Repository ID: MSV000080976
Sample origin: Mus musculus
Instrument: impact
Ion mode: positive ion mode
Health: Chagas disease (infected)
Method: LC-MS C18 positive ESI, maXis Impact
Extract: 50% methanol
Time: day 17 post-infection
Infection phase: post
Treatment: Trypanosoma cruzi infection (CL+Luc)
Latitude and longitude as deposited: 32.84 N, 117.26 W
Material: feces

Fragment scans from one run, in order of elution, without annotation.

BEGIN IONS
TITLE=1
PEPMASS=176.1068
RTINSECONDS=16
70.0712 100
71.0746 5
86.0667 3
87.0500 3
98.0647 11
113.0756 32
114.0606 6
116.0754 12
130.1002 9
159.0799 10
END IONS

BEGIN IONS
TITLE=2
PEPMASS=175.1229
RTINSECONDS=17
70.0712 100
71.0754 4
84.0879 7
86.9983 7
98.0647 9
98.9804 5
100.9960 3
105.0079 5
113.0748 13
116.0250 6
116.0756 8
116.9936 3
119.0230 3
130.1015 22
131.0234 5
142.0363 3
149.0344 4
155.0226 4
159.0808 6
161.0365 6
175.1243 3
END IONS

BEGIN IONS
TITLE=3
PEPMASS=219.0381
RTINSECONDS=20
101.0133 64
111.0096 12
113.0134 23
119.0237 92
121.0224 11
129.0079 81
130.0092 8
131.0081 12
131.0236 32
133.0381 10
137.0343 22
143.0231 28
147.0185 100
148.0186 10
149.0166 10
149.0332 12
159.0193 9
161.0327 22
162.9987 23
173.0332 14
189.0381 11
190.9932 8
END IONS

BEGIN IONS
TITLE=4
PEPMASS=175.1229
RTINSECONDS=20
70.0711 100
71.0756 8
72.0880 4
84.0855 7
84.9650 14
86.9963 3
98.0651 5
98.9807 6
101.0134 4
105.0087 5
113.0137 3
113.0748 17
116.0742 13
119.0232 9
130.1027 13
131.0062 5
131.0229 10
132.0218 4
142.0403 4
149.0335 8
159.0818 8
175.1255 4
END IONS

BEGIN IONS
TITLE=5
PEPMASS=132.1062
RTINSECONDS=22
69.0760 15
70.0708 8
84.0469 3
84.0861 27
85.0915 4
86.1016 100
87.1058 4
END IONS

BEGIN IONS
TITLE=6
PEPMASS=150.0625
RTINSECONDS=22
61.0179 35
68.9881 15
74.0301 11
82.0186 21
84.0496 86
85.0883 13
86.9978 86
87.0321 12
87.9996 14
96.9934 18
100.0303 15
102.0603 26
105.0079 100
106.0098 15
110.0139 24
110.0391 17
118.0385 14
123.0175 41
128.0240 28
133.0374 11
135.0342 21
146.0331 21
END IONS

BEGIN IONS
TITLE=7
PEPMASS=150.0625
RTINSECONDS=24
61.0183 46
68.9894 17
74.0291 14
82.0183 19
84.0499 100
84.0857 13
86.9983 52
87.0316 10
87.9994 7
88.9993 7
96.9932 7
100.0284 16
102.0601 21
105.0082 42
106.0098 9
110.0130 15
110.0399 20
123.0179 22
128.0238 19
133.0378 15
135.0329 10
146.0364 11
END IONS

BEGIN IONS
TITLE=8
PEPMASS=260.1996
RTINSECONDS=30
84.0491 12
84.0867 44
84.9647 8
86.1015 99
104.1101 6
119.0223 5
125.0034 11
126.0718 6
129.0086 14
129.1077 6
130.0545 19
130.0892 12
132.1065 100
143.0260 5
147.0185 7
147.0804 7
147.1161 7
195.1161 9
211.0349 12
213.1270 7
229.0449 21
254.0554 6
END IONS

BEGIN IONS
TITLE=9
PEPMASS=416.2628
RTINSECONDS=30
86.1014 15
132.1066 13
147.1187 4
159.0003 5
172.0868 8
191.0794 4
208.1061 4
257.1742 10
267.1619 5
275.1833 21
285.1682 33
286.1739 7
287.1165 4
287.1640 7
303.1800 100
304.1827 35
305.1418 4
305.1799 10
319.1545 5
321.1912 18
322.1938 8
323.1864 5
END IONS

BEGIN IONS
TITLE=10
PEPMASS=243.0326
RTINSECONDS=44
84.0875 8
86.1031 4
110.0750 6
116.0552 9
120.0854 6
129.1069 5
130.0902 5
134.0648 19
144.0499 10
162.0591 100
163.0612 7
172.0135 6
185.0433 4
188.0373 4
189.0118 4
190.0224 14
208.0309 22
218.0149 4
219.9923 4
226.0405 8
236.0252 8
238.0036 6
END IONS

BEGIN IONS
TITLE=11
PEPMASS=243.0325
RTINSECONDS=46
84.0505 5
84.0857 5
116.0530 6
120.0847 5
129.1067 5
130.0892 4
134.0642 22
144.0493 8
162.0593 100
163.0612 8
172.0104 4
175.1205 4
185.0458 5
190.0219 14
199.0435 7
200.0052 6
208.0319 22
218.0139 6
219.9970 5
226.0426 13
236.0259 9
238.0054 7
END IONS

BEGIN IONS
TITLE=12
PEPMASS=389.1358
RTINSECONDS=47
120.0852 100
121.0884 11
131.0542 3
149.0646 4
162.0584 8
166.0902 66
167.0934 6
END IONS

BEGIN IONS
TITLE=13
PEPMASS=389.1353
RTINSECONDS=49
120.0851 100
121.0879 10
131.0537 5
149.0632 5
162.0586 10
166.0899 61
167.0932 6
END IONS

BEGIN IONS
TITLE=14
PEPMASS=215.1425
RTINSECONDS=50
70.0703 41
72.0865 55
84.0858 15
84.9651 28
85.0916 5
86.1033 8
110.0772 6
110.9809 4
116.0751 100
120.0858 7
130.0913 11
136.0790 4
140.0725 4
168.9792 4
174.9858 7
194.9582 4
END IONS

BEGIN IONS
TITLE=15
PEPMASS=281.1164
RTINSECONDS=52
84.0499 8
84.0856 4
103.0603 10
105.0497 3
110.0772 5
120.0855 100
121.0894 8
129.1078 6
136.0791 6
147.1206 4
151.1269 11
156.0796 7
219.1919 7
235.1840 26
236.1874 4
END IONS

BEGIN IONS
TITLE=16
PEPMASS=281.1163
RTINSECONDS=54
70.0718 5
84.0500 3
84.0863 7
86.1019 6
103.0584 11
107.0529 6
110.0758 5
120.0854 100
121.0862 6
129.1024 5
136.0796 10
146.0650 4
147.1206 3
151.1276 10
175.1209 4
201.1277 4
219.1891 5
235.1843 34
236.1876 8
END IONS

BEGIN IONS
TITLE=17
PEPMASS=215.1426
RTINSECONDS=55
70.0714 44
71.0740 4
72.0860 30
84.0858 10
84.9650 29
102.9753 5
110.0761 5
116.0751 100
120.0851 3
125.0759 3
130.0911 4
152.9563 3
156.1050 3
158.0159 5
168.9294 4
170.9680 7
174.9900 10
189.0118 3
191.0236 3
196.0615 4
198.9350 3
END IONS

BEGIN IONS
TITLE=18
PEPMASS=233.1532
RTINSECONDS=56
70.0726 9
74.0655 80
84.0860 29
84.9664 10
85.0896 11
86.1014 100
98.9825 9
110.0760 21
113.0742 8
118.0699 9
120.0853 25
130.0912 11
132.1048 33
142.1240 10
156.0795 9
158.9304 8
168.9250 9
186.9348 11
187.1494 13
198.9362 34
216.9445 50
230.9366 9
END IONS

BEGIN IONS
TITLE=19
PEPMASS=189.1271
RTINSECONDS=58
70.0711 5
84.0851 10
86.1022 100
116.0540 5
132.1080 15
143.1224 4
158.9751 6
176.9861 8
END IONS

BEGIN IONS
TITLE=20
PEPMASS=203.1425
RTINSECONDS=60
84.0856 6
86.1019 100
120.0840 7
130.0703 7
132.1062 33
156.9794 10
166.9625 8
174.9883 26
175.9911 6
177.9753 9
184.9727 16
185.1120 6
END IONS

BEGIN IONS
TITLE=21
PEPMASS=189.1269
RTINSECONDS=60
84.0864 15
86.1014 100
130.0896 3
132.1061 16
143.1224 3
END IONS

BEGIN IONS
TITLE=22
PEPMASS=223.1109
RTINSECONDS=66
84.0877 7
84.9664 4
103.0588 18
107.0553 7
117.0625 5
120.0851 100
121.0865 6
131.0706 4
132.0866 10
134.0657 4
142.0684 4
144.0501 5
146.0645 11
150.0609 4
152.9593 4
156.9816 4
157.0826 5
162.0602 18
170.9674 4
174.9901 13
176.9876 6
184.9728 8
END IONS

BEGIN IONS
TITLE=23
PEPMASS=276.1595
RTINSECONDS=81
84.0843 9
86.1018 8
120.0876 4
132.1075 15
136.0812 6
143.1227 7
158.0982 3
158.9309 6
169.9344 4
170.9684 5
188.9814 4
189.1250 4
198.9342 15
199.9328 3
201.9266 3
216.9447 24
234.9556 100
235.9559 6
236.9546 11
248.9396 4
252.9668 28
254.9679 4
END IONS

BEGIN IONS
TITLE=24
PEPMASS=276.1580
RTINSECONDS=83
84.9664 4
86.1020 9
119.0545 3
130.0904 5
132.1070 12
136.0816 6
143.1213 7
169.9364 3
189.1310 3
198.9342 14
213.9243 3
216.9449 28
234.9544 100
235.9556 9
236.9503 7
252.9662 31
257.9746 3
END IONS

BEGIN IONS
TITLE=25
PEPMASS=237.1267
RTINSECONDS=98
84.0849 7
103.0584 7
110.0751 9
120.0850 89
121.0882 9
130.0907 7
131.0567 10
158.9946 5
161.9197 5
166.0913 20
168.9295 6
168.9749 5
169.9358 18
185.9313 7
198.9319 19
200.9494 6
201.9237 7
203.9433 11
204.9462 9
216.9420 24
217.9438 5
234.9540 100
END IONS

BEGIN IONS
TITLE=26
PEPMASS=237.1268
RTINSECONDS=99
70.0724 4
84.0852 4
103.0588 4
111.0788 4
120.0851 100
130.0916 5
147.1184 3
166.0892 15
168.9273 4
169.9368 10
180.9251 4
183.9151 8
186.9371 4
198.9326 16
200.9342 4
201.9277 4
203.9383 8
204.9486 4
212.9403 4
212.9697 5
216.9445 17
234.9542 96
END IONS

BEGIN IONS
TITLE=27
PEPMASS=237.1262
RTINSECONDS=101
70.0723 7
103.0589 9
120.0853 88
121.0892 6
124.9980 3
131.0535 7
149.0163 4
166.0911 17
167.9200 3
169.9364 4
183.9086 4
184.9747 4
185.9301 5
188.0388 3
198.9318 12
200.9457 4
201.9236 6
203.9411 4
213.9247 6
216.9416 18
217.9408 5
234.9551 100
END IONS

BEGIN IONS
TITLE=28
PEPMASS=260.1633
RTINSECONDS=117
84.0490 13
84.0852 6
86.1022 39
101.0774 6
120.0834 5
129.1066 5
130.0911 5
132.1068 38
143.1243 20
170.0624 7
189.1293 10
194.9127 7
198.9347 7
212.9224 13
216.9389 10
230.9342 14
234.9541 100
236.9516 13
244.9417 6
248.9432 10
252.9568 33
254.9600 7
END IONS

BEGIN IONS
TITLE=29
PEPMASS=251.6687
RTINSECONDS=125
84.0851 4
86.1014 5
130.0904 4
198.9333 12
200.9493 3
216.9433 15
234.9551 100
235.9569 14
236.9554 5
END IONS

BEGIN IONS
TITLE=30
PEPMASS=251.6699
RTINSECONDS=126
84.0847 3
86.1028 5
110.0778 3
120.0854 5
174.9906 5
198.9358 16
216.9434 17
234.9552 100
235.9552 11
236.9540 6
END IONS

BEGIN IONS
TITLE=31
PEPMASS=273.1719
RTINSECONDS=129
84.0873 8
86.1019 9
110.0744 11
115.0928 7
116.0741 6
129.1066 8
130.0896 5
159.0986 6
174.9064 5
187.0773 6
198.9331 16
216.9439 16
234.9555 100
252.9658 38
END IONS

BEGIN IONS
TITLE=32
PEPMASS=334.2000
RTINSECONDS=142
74.0658 13
84.0497 14
86.1022 21
102.0601 25
110.0756 6
112.0804 16
130.0908 100
132.1061 22
136.0800 7
155.0853 11
157.1030 11
169.1388 7
173.0952 20
175.1112 36
187.1460 6
197.1312 13
203.1068 11
215.1451 7
232.1117 9
233.1521 11
243.1370 8
294.9196 8
END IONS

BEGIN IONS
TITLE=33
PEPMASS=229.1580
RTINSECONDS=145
70.0711 36
72.0872 12
84.0864 5
86.1019 46
116.0752 100
117.0781 4
149.0636 4
END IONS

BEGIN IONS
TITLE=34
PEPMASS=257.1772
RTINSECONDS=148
70.0713 23
84.0510 8
84.0881 11
84.9651 10
86.1015 20
107.0527 15
110.0765 23
127.0910 11
130.0930 15
138.0965 10
147.1168 15
156.0786 11
158.9342 7
170.0642 12
175.1219 9
216.9440 13
230.9327 7
234.9548 100
235.9555 10
236.9544 18
244.1678 14
252.9636 20
END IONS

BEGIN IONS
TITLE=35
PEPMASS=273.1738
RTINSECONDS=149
70.0715 9
84.0868 15
86.1022 20
107.0552 8
110.0758 14
116.0746 8
129.1075 30
130.0709 11
130.0910 19
132.0847 25
147.1161 13
159.0959 14
170.0657 42
183.0361 6
198.9370 9
215.0855 6
216.9460 21
234.9548 100
235.9552 6
242.9101 6
244.1677 11
252.9635 18
END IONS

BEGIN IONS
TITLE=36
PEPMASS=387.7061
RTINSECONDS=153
70.0714 24
84.0865 18
86.1017 35
87.0595 12
102.0592 16
110.0752 18
129.1067 21
130.0909 31
132.1061 16
141.0694 19
143.0502 13
147.1172 44
157.1026 13
159.0814 26
173.0967 12
187.0751 15
201.1265 20
226.1608 12
239.1065 13
244.1683 100
245.1741 16
331.2004 23
END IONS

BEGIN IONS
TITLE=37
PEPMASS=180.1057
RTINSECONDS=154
77.0436 5
91.0585 10
93.0746 6
103.0589 61
104.0548 31
105.0562 11
107.0402 8
120.0852 100
120.9589 4
121.0694 9
121.0889 11
122.0271 4
132.0488 14
133.0563 8
135.0350 6
156.9783 9
160.0445 36
161.0477 5
162.0591 5
174.9903 22
176.9863 18
178.0550 5
END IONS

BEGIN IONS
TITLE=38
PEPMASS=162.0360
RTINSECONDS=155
89.0438 31
91.0590 4
105.0501 4
106.0712 5
107.0542 9
116.0539 100
117.0376 5
117.0593 11
119.0267 4
128.0276 5
133.0577 8
134.0639 33
144.0492 63
145.0549 11
146.0634 4
148.0109 5
148.0439 4
END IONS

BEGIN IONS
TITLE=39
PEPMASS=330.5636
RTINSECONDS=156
134.0644 3
144.0488 5
162.0592 100
163.0625 9
190.0536 5
192.0375 5
202.0216 9
208.0642 7
210.0472 8
220.0317 11
228.0572 5
236.0280 4
238.0418 15
246.0110 8
254.0371 7
256.0527 14
264.0214 20
282.0315 39
283.0345 4
300.0419 6
END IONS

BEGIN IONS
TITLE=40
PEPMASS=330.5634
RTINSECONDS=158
134.0643 4
144.0488 5
162.0591 100
163.0621 9
190.0534 5
192.0368 5
202.0211 7
208.0639 3
210.0480 8
220.0317 9
228.0580 5
236.0276 4
238.0416 12
246.0103 7
254.0367 6
256.0518 13
264.0209 19
282.0312 35
283.0349 3
300.0414 5
END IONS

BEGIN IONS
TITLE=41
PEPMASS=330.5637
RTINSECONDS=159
134.0642 4
144.0486 5
162.0592 100
163.0624 9
190.0539 5
192.0365 5
202.0210 8
208.0640 4
210.0473 8
220.0315 10
228.0574 5
236.0276 4
238.0420 14
246.0105 7
254.0368 7
256.0524 13
264.0214 17
282.0314 37
283.0340 4
300.0425 4
END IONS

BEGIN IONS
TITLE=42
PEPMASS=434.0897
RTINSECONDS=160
162.0592 74
163.0627 8
190.0537 13
208.0640 15
230.0457 100
231.0484 6
238.0426 3
246.0108 8
256.0525 4
264.0215 19
282.0315 38
283.0349 5
300.0414 6
END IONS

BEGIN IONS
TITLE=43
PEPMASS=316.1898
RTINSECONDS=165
70.0716 16
84.0864 25
86.1021 100
110.0761 34
116.0754 32
120.0844 22
129.1079 15
130.0695 7
130.0915 18
136.0809 12
147.1189 12
155.1210 7
156.0806 6
157.1033 7
162.0598 11
170.0654 6
173.1323 54
174.1341 8
199.1836 13
201.1305 6
241.0844 7
271.1854 6
END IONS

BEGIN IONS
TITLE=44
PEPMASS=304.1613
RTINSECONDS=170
70.0715 37
72.0869 13
74.0655 19
84.0864 59
86.1013 100
110.0763 56
120.0846 25
129.1061 80
130.0697 11
130.0921 21
146.0633 10
147.1178 24
156.0793 10
157.1379 35
175.1217 12
188.0695 12
204.1367 12
209.0997 12
263.1422 42
267.1104 10
272.1755 14
282.0320 12
END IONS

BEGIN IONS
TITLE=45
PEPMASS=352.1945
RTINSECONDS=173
70.0714 17
84.0853 30
86.1014 100
110.0758 38
120.0853 32
129.1069 53
130.0732 11
130.0897 31
136.0796 68
141.1062 16
143.1231 28
147.1176 24
156.0772 13
156.1071 24
157.1019 14
159.0929 14
165.0593 28
182.0835 21
187.1453 22
201.1271 48
215.1440 18
248.1405 26
END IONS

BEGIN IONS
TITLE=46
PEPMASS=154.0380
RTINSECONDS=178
117.0619 10
127.0472 4
128.0540 100
129.0514 18
130.0715 9
142.0253 5
145.0564 11
146.0643 68
147.0635 5
END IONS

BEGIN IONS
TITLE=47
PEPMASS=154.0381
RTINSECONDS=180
117.0624 13
128.0540 100
129.0592 24
130.0686 11
145.0569 15
146.0642 91
147.0660 5
END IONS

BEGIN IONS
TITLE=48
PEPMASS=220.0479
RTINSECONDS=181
107.0535 23
116.0535 5
117.0613 11
118.0700 6
120.0854 5
128.0535 38
129.0552 8
130.0699 10
132.0475 9
144.0490 6
145.0565 10
146.0642 100
147.0683 13
162.0584 17
184.0117 15
186.0291 10
190.0215 8
192.0353 5
202.0209 38
203.0253 7
204.0382 6
210.0467 9
END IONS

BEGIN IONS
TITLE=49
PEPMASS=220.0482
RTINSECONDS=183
84.9660 9
107.0549 15
110.0777 8
117.0603 6
118.0692 14
120.0526 6
128.0545 27
129.0506 10
132.0468 7
144.0489 18
145.0373 8
146.0643 100
147.0672 10
156.0590 18
162.0203 6
162.0604 28
174.0272 8
184.0109 23
192.0373 6
194.0486 6
202.0232 34
204.0330 10
END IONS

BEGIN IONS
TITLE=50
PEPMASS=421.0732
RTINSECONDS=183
72.0866 13
86.1018 30
110.0751 16
120.0857 23
136.0794 55
143.1224 14
146.0659 20
147.1158 11
159.0835 13
214.0529 17
215.1430 10
222.0471 13
230.0151 20
230.0466 18
238.0413 10
240.0557 17
246.1293 12
247.1109 11
248.0261 43
266.0376 100
267.0408 15
284.0483 14
END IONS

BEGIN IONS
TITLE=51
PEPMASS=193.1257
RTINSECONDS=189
77.0452 4
91.0588 42
93.0758 3
95.0537 5
103.0580 4
105.0499 7
105.0742 80
107.0540 4
109.0698 4
118.0719 3
119.0899 8
128.0542 52
129.0537 9
131.0893 15
132.0488 16
133.1051 100
134.1068 5
135.0495 5
146.0644 90
147.0674 15
147.1207 7
150.0955 3
END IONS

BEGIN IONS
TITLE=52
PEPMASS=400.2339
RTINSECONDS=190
70.0718 17
72.0865 26
84.0870 27
86.1018 43
110.0766 20
120.0857 100
129.1060 81
136.0801 20
141.1063 19
143.1218 23
146.0654 14
147.1182 20
156.0813 15
169.1012 23
169.1366 21
173.1327 16
183.1527 17
187.1125 14
187.1486 19
201.1272 52
215.1438 52
240.1369 30
END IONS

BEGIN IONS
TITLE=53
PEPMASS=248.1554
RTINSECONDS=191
84.0863 13
91.0591 9
103.0590 8
107.0540 13
112.1171 21
113.0756 14
119.0537 8
120.0613 8
129.1429 4
131.0539 11
155.1222 61
156.1259 4
178.0818 4
179.0883 6
182.0770 8
197.0984 4
207.0837 6
210.0703 16
211.0776 5
225.0946 100
226.0962 15
229.2044 4
END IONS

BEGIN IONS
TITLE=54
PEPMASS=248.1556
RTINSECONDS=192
84.0859 13
91.0592 13
103.0592 8
104.0668 6
107.0537 12
112.1168 20
113.0758 13
119.0536 8
120.0611 8
131.0543 12
155.1224 58
156.1253 5
179.0906 6
182.0760 9
197.1008 6
205.0207 7
207.0834 8
210.0710 17
211.0770 6
223.0327 11
225.0948 100
226.0966 12
END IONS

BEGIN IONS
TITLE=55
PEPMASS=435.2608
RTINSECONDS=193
70.0716 30
72.0866 29
84.0864 32
86.1018 93
120.0853 36
129.1067 49
130.0908 24
136.0807 25
141.1077 25
147.1182 27
159.0956 28
185.1691 100
199.1116 88
204.1391 87
215.1416 29
227.1057 90
285.1043 64
301.1536 37
318.1789 54
329.1859 28
340.1897 26
431.2627 29
END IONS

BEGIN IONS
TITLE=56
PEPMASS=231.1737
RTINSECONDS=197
72.0867 100
73.0887 3
86.1012 23
107.0520 4
110.0746 4
132.1061 11
205.1006 7
211.0775 6
213.0509 3
220.0311 3
END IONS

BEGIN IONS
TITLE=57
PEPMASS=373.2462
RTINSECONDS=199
70.0713 11
84.0498 17
86.1014 100
102.0590 10
110.0759 11
116.0756 12
120.0853 27
129.1058 11
131.1219 13
132.1070 21
136.0798 13
143.1216 11
152.1117 12
159.0961 10
169.1373 10
186.0951 10
196.1477 59
197.1324 66
214.1567 10
215.1436 33
242.1532 54
243.1392 20
END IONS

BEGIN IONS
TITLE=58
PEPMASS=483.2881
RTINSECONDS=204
70.0711 11
86.1016 16
110.0754 16
120.0849 18
129.1059 12
130.0899 11
136.0803 28
147.1170 20
156.0807 10
169.1370 22
185.0960 36
187.1483 24
195.1172 11
197.1312 30
213.0892 31
246.1851 21
294.1842 26
296.1288 27
314.1366 17
393.2530 12
442.3042 16
481.2636 100
END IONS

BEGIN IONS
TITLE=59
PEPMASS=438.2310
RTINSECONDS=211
72.0865 8
86.1016 17
107.0534 8
119.0549 8
120.0848 12
132.0702 16
147.0484 100
147.1156 8
183.1535 9
187.1483 10
203.1227 15
204.1059 44
205.1366 8
206.1214 74
211.1481 10
223.1485 10
260.2008 9
274.1952 8
276.2091 7
277.1938 36
292.2053 14
294.2210 33
END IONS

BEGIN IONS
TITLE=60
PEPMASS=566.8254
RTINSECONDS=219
86.1016 53
104.0579 23
120.0859 17
129.1086 13
136.0795 22
143.1222 19
147.1174 12
159.0953 12
169.1393 16
171.1134 21
172.1198 55
173.1325 18
175.1203 12
182.0863 18
216.1026 12
217.1404 100
218.1471 15
229.1588 16
245.1355 15
302.1598 13
370.1716 12
484.3065 15
END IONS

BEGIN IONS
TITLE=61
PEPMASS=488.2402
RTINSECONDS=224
86.1014 23
108.0480 8
110.0732 7
120.0859 17
122.0653 11
126.0588 9
132.1078 7
138.0591 23
159.0963 14
166.0539 100
167.0550 10
170.1199 9
197.1310 8
199.1846 10
200.1429 8
201.1266 8
242.1531 6
243.0912 14
243.1360 14
263.1404 6
295.1666 13
488.2393 16
END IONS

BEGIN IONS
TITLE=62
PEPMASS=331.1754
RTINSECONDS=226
107.0553 4
109.1054 3
120.0864 4
241.1973 3
243.0932 3
259.1549 96
260.1602 13
269.1957 4
287.2055 3
331.1761 100
END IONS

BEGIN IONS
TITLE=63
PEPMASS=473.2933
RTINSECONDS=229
70.0699 23
86.1014 100
110.0759 18
116.0755 15
120.0854 60
136.0794 15
141.1066 17
155.1207 29
159.0934 16
183.1185 30
187.1468 34
199.1842 26
200.1439 87
201.1269 42
206.1206 33
215.1424 26
228.1396 29
229.1222 27
229.1561 26
245.1872 15
263.1423 31
471.2219 18
END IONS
